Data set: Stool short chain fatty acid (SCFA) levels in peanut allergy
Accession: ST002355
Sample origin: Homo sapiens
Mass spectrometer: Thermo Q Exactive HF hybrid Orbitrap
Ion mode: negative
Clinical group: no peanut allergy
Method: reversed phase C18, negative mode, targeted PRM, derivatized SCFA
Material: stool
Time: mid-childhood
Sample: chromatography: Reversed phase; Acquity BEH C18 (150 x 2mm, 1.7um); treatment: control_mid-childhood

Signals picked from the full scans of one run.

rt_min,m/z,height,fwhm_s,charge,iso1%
5.58,377.8581,6.8e3,8,-,-
5.58,469.9138,5.6e3,5,-,-
5.58,284.9323,5.2e3,3,-,-
5.58,337.0409,1.1e4,5,-,-
5.58,450.0088,1.1e4,3,-,-
5.58,272.9446,6.7e3,7,-,-
5.58,228.9635,6.6e3,18,-,-
5.58,279.1102,6.5e3,3,-,-
5.58,281.8553,5.1e3,3,-,-
5.58,270.9489,5.1e3,5,-,-
5.59,388.0383,2.9e4,5,1,20
5.59,310.0217,2.2e4,4,-,-
5.59,182.9208,1.8e4,3,-,-
5.59,253.0600,1.1e4,4,-,-
5.59,404.0031,9.2e3,3,-,-
5.59,442.9913,8.9e3,4,-,-
5.59,418.9679,8.1e3,3,-,-
5.59,481.8774,7.2e3,3,-,-
5.59,350.0306,6.4e3,3,-,-
5.59,336.0157,5.6e3,3,-,-
5.59,182.8099,5.6e3,1,-,-
5.59,198.9223,5.5e3,8,-,-
5.59,342.0324,2.8e4,4,-,-
5.59,382.0211,2.0e4,4,-,-
5.59,360.1055,1.1e4,2,-,-
5.59,456.0258,1.0e4,5,-,-
5.59,314.0999,9.2e3,3,-,-
5.59,396.9857,7.9e3,4,-,-
5.59,312.0188,7.2e3,3,-,-
5.59,471.9906,6.6e3,1,-,-
5.59,315.0588,6.5e3,1,-,-
5.59,207.9759,6.5e3,5,-,-
5.59,379.2105,6.1e3,2,-,-
5.59,303.9323,5.3e3,2,-,-
5.60,244.9604,6.2e3,7,-,-
5.60,345.8647,5.5e3,9,-,-
5.60,234.0522,8.5e3,5,-,-
5.60,410.0203,8.3e3,3,-,-
5.61,378.0094,6.4e3,3,-,-
5.61,362.9730,5.4e3,2,-,-
5.61,239.1230,6.6e3,4,-,-
5.61,486.9553,5.7e3,2,-,-
5.61,220.9128,5.5e3,7,-,-
5.61,163.0394,5.2e3,2,-,-
5.62,366.1789,6.9e3,2,-,-
5.62,184.8892,6.4e3,9,-,-
5.62,173.1178,6.3e3,7,-,-
5.62,276.9226,5.7e3,7,-,-
5.62,174.8867,5.4e3,5,-,-
5.62,261.8927,5.1e3,8,-,-
5.63,375.1428,3.0e4,3,-,-
5.63,170.8703,8.8e3,11,-,-
5.63,427.0359,8.1e3,2,-,-
5.63,443.1305,7.2e3,2,-,-
5.63,206.0569,6.7e3,4,-,-
5.63,369.9224,6.6e3,5,-,-
5.63,429.0337,6.3e3,1,-,-
5.63,290.8738,5.8e3,4,-,-
5.63,390.8924,5.3e3,3,-,-
5.63,392.1333,1.7e4,3,-,-
5.63,199.8991,1.1e4,3,-,-
5.63,339.9123,8.2e3,7,-,-
5.63,189.0529,6.3e3,3,-,-
5.63,237.9077,6.2e3,3,-,-
5.63,324.9086,5.2e3,6,-,-
5.64,207.9844,6.9e3,9,-,-
5.64,227.9669,6.2e3,5,-,-
5.64,228.9941,5.1e3,5,-,-
5.64,183.9126,7.6e3,3,-,-
5.64,365.1140,6.4e3,2,-,-
5.64,160.8413,5.5e3,6,-,-
5.65,166.9261,2.0e4,49,-,-
5.65,317.8925,5.9e3,3,-,-
5.65,414.1037,5.9e3,3,-,-
5.65,295.8821,5.8e3,9,-,-
5.65,336.1684,7.5e3,3,-,-
5.65,230.8999,7.5e3,3,-,-
5.65,193.9264,7.2e3,3,-,-
5.65,158.0144,6.1e3,5,-,-
5.65,303.9325,5.9e3,2,-,-
5.65,179.9985,5.8e3,1,-,-
5.66,442.8947,1.1e4,57,-,-
5.66,197.1236,1.9e4,2,-,-
5.66,180.8129,7.9e3,4,-,-
5.66,377.8444,6.3e3,9,-,-
5.66,169.0500,6.1e3,3,-,-
5.67,267.8872,6.7e3,10,-,-
5.67,164.8949,6.8e3,5,-,-
5.67,363.8763,5.5e3,2,-,-
5.68,273.0635,2.5e4,3,-,-
5.68,182.9211,2.0e4,7,-,-
5.68,438.8746,9.9e3,14,-,-
5.68,185.0063,9.0e3,6,-,-
5.68,414.8906,8.1e3,2,-,-
5.68,488.8951,7.9e3,11,-,-
5.68,228.9635,6.7e3,4,-,-
5.68,207.9844,7.5e3,3,-,-
5.68,186.9337,6.8e3,2,-,-
5.68,318.9526,6.7e3,28,-,-
5.68,320.8914,5.7e3,3,-,-
5.68,422.9458,5.4e3,2,-,-
5.68,179.0345,5.1e3,2,-,-
5.68,475.8605,5.1e3,7,-,-
5.69,192.9707,7.3e3,28,-,-
5.69,418.9120,5.9e3,1,-,-
5.69,396.8823,5.7e3,1,-,-
5.69,152.0457,1.5e4,2,-,-
5.69,171.9404,8.9e3,7,-,-
5.69,271.9249,7.5e3,4,-,-
5.69,392.8470,6.2e3,3,-,-
5.70,294.9538,1.7e4,30,-,-
5.70,181.9169,1.5e4,5,-,-
5.70,181.0156,1.3e4,3,-,-
5.70,356.9246,7.8e3,1,-,-
5.70,352.9199,7.4e3,24,-,-
5.70,332.9226,1.3e4,14,-,-
5.70,312.9358,1.2e4,13,-,-
5.70,390.8927,7.1e3,3,-,-
5.70,168.9196,6.8e3,19,-,-
5.70,489.8303,6.7e3,12,-,-
5.71,308.9167,1.9e4,64,-,-
5.71,156.9150,1.1e4,4,-,-
5.71,342.9480,1.1e4,6,-,-
5.71,160.9146,9.1e3,8,-,-
5.71,277.0025,3.1e4,7,-,-
5.71,401.1715,2.6e4,2,-,-
5.71,169.0501,1.2e4,3,-,-
5.71,246.9366,3.1e4,75,-,-
5.71,376.9045,8.3e3,8,-,-
5.72,279.0004,2.7e4,8,-,-
5.72,295.0531,2.2e4,1,-,-
5.72,340.0034,2.1e4,3,-,-
5.72,297.9622,2.0e4,3,-,-
5.72,162.9817,1.1e4,3,-,-
5.73,174.9143,2.8e4,5,-,-
5.73,250.9650,2.5e4,6,-,-
5.73,401.9262,1.3e4,20,-,-
5.73,372.9966,1.3e4,2,-,-
5.73,448.0715,3.4e4,4,-,-
5.73,450.0719,2.9e4,4,-,-
5.73,150.0189,2.7e4,5,-,-
5.73,273.0925,2.7e4,7,-,-
5.73,300.9970,2.6e4,6,-,-
5.73,212.9791,2.4e4,3,-,-
5.73,244.9479,2.2e4,69,-,-
5.73,288.9537,2.0e4,4,-,-
5.73,168.9888,1.9e4,3,-,-
5.73,336.1035,1.6e4,3,-,-
5.74,393.1446,3.3e4,5,-,-
5.74,297.0011,2.9e4,6,-,-
5.74,343.0071,2.1e4,5,-,-
5.74,474.9551,2.0e4,1,-,-
5.74,333.0515,1.9e4,6,-,-
5.74,178.0585,1.7e4,6,-,-
5.74,323.9383,1.7e4,10,-,-
5.74,395.9092,1.7e4,58,-,-
5.74,232.0464,3.4e4,6,-,-
5.74,174.9975,2.1e4,3,-,-
5.74,436.8778,2.0e4,34,-,-
5.74,322.9047,1.9e4,8,-,-
5.74,303.9958,1.7e4,3,-,-
5.74,471.9570,3.0e4,4,-,-
5.74,321.9415,2.6e4,8,-,-
5.74,261.0691,2.5e4,2,-,-
5.74,199.9356,2.3e4,6,-,-
5.74,445.0525,2.2e4,4,-,-
5.74,338.0045,2.0e4,3,-,-
5.74,292.0250,2.0e4,6,-,-
5.74,293.9540,1.8e4,7,-,-
5.74,155.0306,1.8e4,6,-,-
5.74,384.8756,1.2e4,4,-,-
5.75,176.0460,2.4e4,4,-,-
5.75,333.9672,2.3e4,5,-,-
5.75,429.1212,1.6e4,7,-,-
5.75,413.8897,1.4e4,4,-,-
5.75,301.1238,1.4e4,6,-,-
5.75,282.0735,1.9e4,5,-,-
5.75,462.8793,1.5e4,6,-,-
5.75,428.1092,1.5e4,4,-,-
5.76,235.0567,3.2e4,6,-,-
5.76,291.9561,3.0e4,6,-,-
5.76,343.0019,2.9e4,5,-,-
5.76,407.9912,2.7e4,4,-,-
5.76,430.1147,2.5e4,5,-,-
5.76,399.9576,2.3e4,3,-,-
5.76,196.3431,2.1e4,6,-,-
5.76,350.9243,1.7e4,2,-,-
5.76,312.0727,3.2e4,7,-,-
5.76,281.1088,2.4e4,7,-,-
5.76,233.1166,2.4e4,5,-,-
5.76,197.8118,1.9e4,6,-,-
5.77,197.0417,2.6e4,5,-,-
5.77,425.0993,2.1e4,4,-,-
5.77,179.0648,2.1e4,5,-,-
5.77,197.0321,1.9e4,6,-,-
5.77,182.9214,1.8e4,3,-,-
5.77,447.0529,1.7e4,3,-,-
5.77,340.0034,1.4e4,3,-,-
5.78,360.1320,3.1e4,3,-,-
5.78,317.9517,2.6e4,37,-,-
